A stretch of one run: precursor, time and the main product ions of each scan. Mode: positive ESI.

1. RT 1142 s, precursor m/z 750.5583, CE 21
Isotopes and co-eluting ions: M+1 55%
88.1120 , 100 | 607.3900 , 1 | 663.4542 , 1 | 750.5582 , 59

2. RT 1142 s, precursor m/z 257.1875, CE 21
50.9810 , 1 | 53.0528 , 1 | 87.0680 , 1 | 178.9116 , 1 | 195.0127 , 2 | 196.0060 , 1 | 257.1875 , 100

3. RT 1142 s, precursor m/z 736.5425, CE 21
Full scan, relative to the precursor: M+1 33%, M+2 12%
101.0235 , 3 | 101.1101 , 3 | 274.1736 , 3 | 495.2640 , 4 | 551.3276 , 6 | 607.3885 , 11 | 663.4545 , 8 | 736.5420 , 100

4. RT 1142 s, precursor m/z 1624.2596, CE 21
168.1414 , 83 | 197.0288 , 89 | 232.5938 , 87 | 247.2436 , 97 | 507.8700 , 95 | 527.1094 , 89 | 753.0431 , 90 | 796.5999 , 89 | 987.1340 , 100

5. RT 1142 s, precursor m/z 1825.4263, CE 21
167.0613 , 85 | 311.6451 , 73 | 378.6919 , 76 | 404.6586 , 72 | 405.5450 , 77 | 586.0151 , 100 | 674.9762 , 72 | 742.2548 , 79 | 1187.4629 , 79 | 1399.7151 , 79

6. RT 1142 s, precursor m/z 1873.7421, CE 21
182.2642 , 73 | 202.8861 , 75 | 208.3005 , 87 | 285.5566 , 86 | 625.5438 , 83 | 761.0482 , 100 | 778.2996 , 83 | 1456.4154 , 85

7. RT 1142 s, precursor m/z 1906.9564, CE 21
155.9972 , 66 | 189.2031 , 70 | 202.0655 , 100 | 513.2643 , 63 | 541.7936 , 61 | 551.7871 , 80 | 1849.5309 , 86

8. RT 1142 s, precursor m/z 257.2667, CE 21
66.0841 , 1 | 125.1069 , 1 | 195.0129 , 4 | 196.0061 , 2 | 257.2669 , 100

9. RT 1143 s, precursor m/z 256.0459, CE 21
125.1072 , 12 | 194.0092 , 65 | 256.0460 , 100

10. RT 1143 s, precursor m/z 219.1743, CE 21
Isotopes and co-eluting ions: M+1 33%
84.0222 , 2 | 86.1203 , 2 | 94.9865 , 2 | 158.8714 , 2 | 219.1742 , 100

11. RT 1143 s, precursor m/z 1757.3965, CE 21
166.3658 , 100 | 192.5023 , 90 | 205.8771 , 94 | 295.1363 , 90 | 310.4334 , 89 | 367.4113 , 75 | 405.4140 , 96 | 426.0494 , 89 | 1277.2025 , 97

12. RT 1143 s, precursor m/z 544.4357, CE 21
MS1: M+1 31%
125.8907 , 81 | 144.1177 , 83 | 200.0087 , 93 | 272.0296 , 95 | 322.3002 , 75 | 330.1039 , 100 | 353.2682 , 80 | 375.9840 , 94 | 405.3936 , 78 | 482.8442 , 94

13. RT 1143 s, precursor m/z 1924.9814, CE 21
155.1733 , 86 | 205.5269 , 82 | 223.1450 , 81 | 292.3802 , 83 | 316.3451 , 100 | 407.6709 , 84 | 495.4912 , 74 | 1617.3884 , 90

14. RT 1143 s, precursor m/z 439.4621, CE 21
80.8786 , 93 | 198.0859 , 91 | 227.1315 , 100 | 330.2314 , 95 | 336.2093 , 96

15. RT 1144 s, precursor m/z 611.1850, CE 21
74.0965 , 23 | 141.9233 , 18 | 277.8404 , 17 | 293.7363 , 18 | 312.7946 , 18 | 351.8258 , 20 | 355.0693 , 19 | 381.2130 , 18 | 498.9957 , 21 | 538.5333 , 20 | 611.1868 , 100

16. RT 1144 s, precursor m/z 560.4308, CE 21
82.0273 , 47 | 86.0051 , 43 | 93.9698 , 51 | 142.9478 , 53 | 170.1537 , 100 | 189.8218 , 48

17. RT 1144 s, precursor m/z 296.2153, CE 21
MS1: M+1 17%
90.9767 , 2 | 125.1073 , 23 | 207.1856 , 46 | 239.1590 , 1 | 296.2154 , 100

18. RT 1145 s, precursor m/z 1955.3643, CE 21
238.6942 , 79 | 417.3537 , 81 | 423.6595 , 73 | 458.2002 , 65 | 676.5396 , 77 | 925.0765 , 80 | 1168.0061 , 73 | 1530.5454 , 100 | 1665.4758 , 86

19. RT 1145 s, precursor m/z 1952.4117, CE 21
192.5394 , 89 | 202.0661 , 91 | 233.2522 , 93 | 261.4531 , 86 | 519.7540 , 98 | 536.4714 , 100 | 556.7870 , 81 | 636.9172 , 96 | 1360.8151 , 100 | 1748.7535 , 97 | 1852.9762 , 100

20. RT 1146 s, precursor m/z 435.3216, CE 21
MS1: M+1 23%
63.0027 , 28 | 125.9176 , 29 | 165.9314 , 27 | 190.8494 , 32 | 368.3861 , 30 | 401.4155 , 28 | 435.3256 , 100

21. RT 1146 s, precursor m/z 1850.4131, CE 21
160.0768 , 79 | 242.1920 , 82 | 254.9924 , 85 | 374.9775 , 91 | 454.3790 , 78 | 455.9199 , 91 | 501.1342 , 89 | 1349.0951 , 99 | 1615.8693 , 100

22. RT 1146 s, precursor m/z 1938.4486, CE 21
153.8382 , 96 | 215.2097 , 85 | 253.4202 , 77 | 275.3573 , 81 | 296.4019 , 84 | 349.8564 , 79 | 417.4567 , 87 | 809.9797 , 100

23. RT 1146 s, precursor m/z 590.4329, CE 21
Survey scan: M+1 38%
98.9335 , 12 | 102.1276 , 100 | 107.1397 , 12 | 289.0181 , 12 | 330.8440 , 25 | 418.3647 , 13 | 590.4276 , 15

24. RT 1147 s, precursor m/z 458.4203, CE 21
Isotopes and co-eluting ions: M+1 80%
54.9143 , 87 | 88.1123 , 90 | 106.8545 , 77 | 197.0158 , 88 | 289.2106 , 100

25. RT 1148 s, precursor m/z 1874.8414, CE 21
227.2466 , 87 | 282.4309 , 76 | 282.4494 , 99 | 434.6701 , 74 | 1436.2668 , 81 | 1471.0560 , 100

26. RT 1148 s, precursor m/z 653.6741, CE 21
88.1120 , 100 | 121.9444 , 17 | 158.9638 , 19 | 198.9099 , 17 | 200.9721 , 17 | 465.4630 , 14 | 653.6736 , 32

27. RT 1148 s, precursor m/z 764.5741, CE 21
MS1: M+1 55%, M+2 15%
102.1276 , 100 | 607.3901 , 1 | 663.4530 , 1 | 764.5735 , 38

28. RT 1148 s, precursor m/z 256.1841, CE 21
125.1074 , 1 | 194.0092 , 4 | 256.1839 , 100

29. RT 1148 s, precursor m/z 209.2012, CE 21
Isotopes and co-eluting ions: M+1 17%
149.0233 , 4 | 167.0338 , 1 | 209.2010 , 100

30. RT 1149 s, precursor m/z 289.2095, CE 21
61.4511 , 9 | 65.7023 , 10 | 76.3209 , 10 | 78.5223 , 9 | 88.1121 , 100 | 103.4355 , 10 | 161.8335 , 10

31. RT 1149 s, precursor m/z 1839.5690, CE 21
194.6160 , 73 | 203.0711 , 83 | 205.1597 , 79 | 215.2208 , 81 | 239.6759 , 80 | 307.3542 , 72 | 345.7905 , 79 | 649.0322 , 81 | 842.5280 , 82 | 1564.2390 , 100

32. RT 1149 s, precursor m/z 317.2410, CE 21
81.9827 , 8 | 83.9159 , 9 | 102.1277 , 100 | 108.9717 , 10 | 222.9572 , 11 | 232.7873 , 8 | 237.1135 , 8

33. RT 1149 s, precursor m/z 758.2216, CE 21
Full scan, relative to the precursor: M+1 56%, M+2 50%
93.9836 , 3 | 148.1702 , 3 | 149.0449 , 7 | 175.2087 , 3 | 221.0843 , 10 | 225.1563 , 3 | 239.0952 , 5 | 250.2936 , 3 | 281.0507 , 14 | 299.0617 , 28 | 320.2334 , 4 | 341.0170 , 7 | 355.0705 , 9 | 359.0291 , 14 | 415.0372 , 11 | 429.0880 , 10 | 503.1076 , 11 | 758.2217 , 100

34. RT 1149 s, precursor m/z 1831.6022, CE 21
150.2764 , 81 | 185.4633 , 80 | 329.4518 , 81 | 452.6607 , 96 | 461.9622 , 100 | 552.1387 , 83 | 591.6963 , 77 | 923.5186 , 88

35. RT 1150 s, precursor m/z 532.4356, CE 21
63.0912 , 38 | 142.1227 , 100 | 153.0609 , 40 | 164.0952 , 41 | 173.1307 , 35 | 205.1713 , 38 | 253.0472 , 38

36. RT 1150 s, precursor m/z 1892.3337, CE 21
192.7882 , 100 | 261.8061 , 77 | 330.9370 , 87 | 466.0901 , 72 | 520.0796 , 83 | 1197.3855 , 96

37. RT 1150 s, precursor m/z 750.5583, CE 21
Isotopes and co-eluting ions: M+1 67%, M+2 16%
88.1120 , 100 | 607.3882 , 1 | 663.4518 , 1 | 750.5582 , 55

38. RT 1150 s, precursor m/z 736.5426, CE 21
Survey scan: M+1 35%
248.8452 , 3 | 251.1741 , 3 | 281.6867 , 3 | 551.3272 , 9 | 607.3907 , 11 | 663.4526 , 10 | 736.5424 , 100

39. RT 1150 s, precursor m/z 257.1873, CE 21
118.1492 , 1 | 134.0540 , 1 | 188.9729 , 1 | 195.0128 , 2 | 199.1885 , 1 | 220.1728 , 1 | 238.1496 , 1 | 257.1875 , 100

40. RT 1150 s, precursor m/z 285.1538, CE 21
90.9767 , 10 | 116.9663 , 42 | 121.0727 , 10 | 159.0129 , 49 | 197.7800 , 9 | 199.0450 , 11 | 201.0603 , 43 | 240.2702 , 9 | 241.0920 , 27 | 243.1072 , 61 | 285.1540 , 100

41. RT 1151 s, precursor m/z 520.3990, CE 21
74.0964 , 78 | 88.0106 , 67 | 102.1278 , 100 | 148.9360 , 76 | 156.0704 , 68 | 170.9535 , 87 | 274.1871 , 76 | 367.4275 , 89 | 425.2402 , 83

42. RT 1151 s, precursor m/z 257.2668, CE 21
84.0313 , 1 | 94.0764 , 1 | 169.0098 , 1 | 180.9372 , 1 | 195.0124 , 3 | 196.0054 , 2 | 257.2669 , 100

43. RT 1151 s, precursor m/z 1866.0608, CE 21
154.1480 , 88 | 235.8500 , 87 | 319.6838 , 84 | 504.4634 , 87 | 588.0734 , 83 | 939.5046 , 99 | 956.1345 , 85 | 1016.5175 , 100 | 1030.6195 , 88 | 1214.0013 , 98

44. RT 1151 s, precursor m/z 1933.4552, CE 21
150.4880 , 77 | 161.3991 , 75 | 175.4392 , 77 | 205.7937 , 77 | 243.7670 , 95 | 248.1467 , 86 | 328.2222 , 80 | 634.6210 , 83 | 721.1555 , 87 | 1048.8690 , 90 | 1069.2684 , 100 | 1321.2495 , 90 | 1445.8794 , 95

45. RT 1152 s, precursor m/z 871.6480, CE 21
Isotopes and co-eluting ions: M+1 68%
169.8935 , 12 | 209.2012 , 100 | 234.2051 , 12 | 296.1113 , 12

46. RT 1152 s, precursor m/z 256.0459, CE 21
125.1070 , 10 | 194.0091 , 70 | 256.0458 , 100

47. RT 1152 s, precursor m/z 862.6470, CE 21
140.1439 , 11 | 200.2009 , 100 | 636.6337 , 10 | 835.0618 , 12 | 857.2073 , 13 | 862.6442 , 16

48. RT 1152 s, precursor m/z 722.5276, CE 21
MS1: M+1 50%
80.0489 , 2 | 123.9999 , 2 | 143.9593 , 3 | 156.8993 , 3 | 196.9034 , 3 | 211.7552 , 3 | 267.8071 , 3 | 383.3393 , 3 | 469.9507 , 3 | 495.2637 , 12 | 551.3282 , 23 | 607.3909 , 35 | 663.4523 , 34 | 722.5270 , 100

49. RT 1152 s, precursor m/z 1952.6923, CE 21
225.7353 , 98 | 230.3598 , 95 | 256.1491 , 92 | 317.6872 , 90 | 452.8343 , 100 | 506.2936 , 90 | 558.1241 , 89

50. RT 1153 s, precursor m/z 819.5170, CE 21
96.0173 , 41 | 107.9566 , 45 | 156.1749 , 100 | 240.7496 , 41 | 280.3459 , 40 | 557.2598 , 44

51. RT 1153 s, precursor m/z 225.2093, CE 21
88.1120 , 20 | 100.1120 , 73 | 102.1276 , 100 | 143.1178 , 9

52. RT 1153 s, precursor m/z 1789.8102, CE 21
159.0553 , 93 | 187.3183 , 81 | 295.0981 , 81 | 395.4909 , 88 | 634.6272 , 96 | 963.7682 , 100 | 1200.3048 , 88 | 1438.5372 , 97

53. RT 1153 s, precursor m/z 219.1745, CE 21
51.3645 , 2 | 58.3458 , 3 | 62.4575 , 2 | 73.7074 , 2 | 76.7968 , 3 | 83.4884 , 2 | 92.2571 , 3 | 103.3458 , 2 | 219.1742 , 100

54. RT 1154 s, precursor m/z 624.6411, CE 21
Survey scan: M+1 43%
88.1120 , 100 | 129.0272 , 12 | 142.1876 , 11 | 394.9270 , 13 | 513.2567 , 27 | 541.8716 , 12 | 566.5708 , 19

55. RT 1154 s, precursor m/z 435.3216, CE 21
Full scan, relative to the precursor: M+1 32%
162.8143 , 27 | 215.2742 , 27 | 284.3448 , 27 | 435.3246 , 100

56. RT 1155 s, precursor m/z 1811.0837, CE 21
207.3696 , 89 | 223.3045 , 89 | 226.5577 , 96 | 307.1760 , 86 | 315.8985 , 100 | 316.0555 , 82 | 543.6936 , 91

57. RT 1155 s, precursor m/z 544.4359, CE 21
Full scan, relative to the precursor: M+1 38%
78.1066 , 75 | 211.7549 , 82 | 218.7670 , 85 | 227.0831 , 100

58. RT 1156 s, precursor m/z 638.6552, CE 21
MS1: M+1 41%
102.1277 , 100 | 108.1487 , 13 | 109.8733 , 15 | 152.8384 , 14 | 260.2595 , 17 | 291.3439 , 20 | 531.9615 , 15 | 581.0679 , 15

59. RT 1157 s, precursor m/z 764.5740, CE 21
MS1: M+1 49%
102.1277 , 100 | 103.1311 , 1 | 663.4505 , 1 | 764.5740 , 39

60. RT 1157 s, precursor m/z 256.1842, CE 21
125.1074 , 1 | 194.0092 , 4 | 256.1840 , 100

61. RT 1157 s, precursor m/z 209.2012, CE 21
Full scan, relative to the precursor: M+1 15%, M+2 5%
149.0232 , 4 | 167.0336 , 1 | 209.2009 , 100

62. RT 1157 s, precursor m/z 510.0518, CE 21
81.0111 , 92 | 102.0376 , 97 | 116.1134 , 84 | 127.8889 , 89 | 136.1057 , 100 | 356.1273 , 82 | 415.0797 , 91

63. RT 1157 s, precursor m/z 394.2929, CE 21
63.0325 , 34 | 209.1172 , 100 | 357.1137 , 37

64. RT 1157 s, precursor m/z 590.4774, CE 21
70.0380 , 12 | 77.9546 , 10 | 102.1277 , 100 | 119.9620 , 12 | 159.0723 , 12 | 245.0501 , 9 | 308.9823 , 15 | 397.2649 , 10 | 465.2578 , 10

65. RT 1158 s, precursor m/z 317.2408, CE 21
84.9149 , 9 | 102.1276 , 100 | 113.8946 , 10 | 224.0664 , 11

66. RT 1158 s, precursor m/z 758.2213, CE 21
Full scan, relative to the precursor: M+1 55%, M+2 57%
130.0343 , 3 | 149.0448 , 9 | 221.0844 , 9 | 281.0506 , 16 | 295.1035 , 3 | 299.0616 , 19 | 335.3190 , 3 | 341.0179 , 8 | 352.8811 , 3 | 355.0701 , 12 | 359.0285 , 6 | 381.9157 , 3 | 386.1578 , 3 | 415.0365 , 12 | 429.0887 , 11 | 503.1083 , 8 | 670.0377 , 3 | 758.2219 , 100

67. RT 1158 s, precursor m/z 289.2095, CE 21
56.5712 , 9 | 70.4547 , 11 | 88.1121 , 100 | 93.9155 , 11 | 95.5629 , 14 | 95.6269 , 12 | 147.0847 , 10 | 188.5853 , 10

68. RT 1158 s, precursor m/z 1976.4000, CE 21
151.3202 , 85 | 248.5354 , 85 | 258.4065 , 90 | 479.1397 , 80 | 506.3884 , 76 | 575.9147 , 83 | 623.5876 , 73 | 646.1238 , 76 | 707.5032 , 77 | 719.5632 , 77 | 1093.8287 , 89 | 1111.5071 , 90 | 1129.0918 , 100 | 1531.7091 , 79

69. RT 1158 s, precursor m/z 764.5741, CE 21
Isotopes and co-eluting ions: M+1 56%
102.1276 , 100 | 103.1311 , 33 | 406.2286 , 12 | 507.1654 , 14 | 555.8766 , 13 | 610.3303 , 13 | 689.6438 , 15

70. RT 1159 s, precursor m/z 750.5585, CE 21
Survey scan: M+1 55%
88.1120 , 100 | 551.3282 , 1 | 607.3895 , 1 | 663.4541 , 2 | 750.5580 , 54

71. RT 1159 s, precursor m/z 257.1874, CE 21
78.9253 , 1 | 194.0091 , 1 | 195.0120 , 3 | 196.0043 , 1 | 203.0850 , 4 | 257.1874 , 100

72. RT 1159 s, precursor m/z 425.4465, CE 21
58.0619 , 80 | 72.9490 , 83 | 103.9809 , 75 | 119.8916 , 84 | 130.9015 , 75 | 216.2637 , 77 | 244.9769 , 84 | 328.9523 , 76 | 408.2399 , 100

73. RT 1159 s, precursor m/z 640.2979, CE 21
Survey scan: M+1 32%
102.1277 , 100 | 105.0892 , 14 | 149.9077 , 16 | 169.1155 , 13 | 177.9002 , 13 | 234.2316 , 12 | 321.8009 , 14

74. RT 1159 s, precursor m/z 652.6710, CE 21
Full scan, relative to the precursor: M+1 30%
88.1120 , 100 | 102.1274 , 7 | 119.9322 , 7 | 248.8400 , 8 | 652.6696 , 31

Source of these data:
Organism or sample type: Homo sapiens; human cytomegalovirus
Mass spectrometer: Thermo Orbitrap Exploris 240
Preparation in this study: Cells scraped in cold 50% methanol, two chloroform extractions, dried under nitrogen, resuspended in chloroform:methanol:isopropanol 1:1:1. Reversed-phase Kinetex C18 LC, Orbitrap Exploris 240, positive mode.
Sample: material: cultured primary fibroblast cells; time: 72 hours post infection; method: positive mode, reversed phase C18; treatment: HCMV infection with vehicle (water); strain: primary human foreskin fibroblasts (HFF)
Study: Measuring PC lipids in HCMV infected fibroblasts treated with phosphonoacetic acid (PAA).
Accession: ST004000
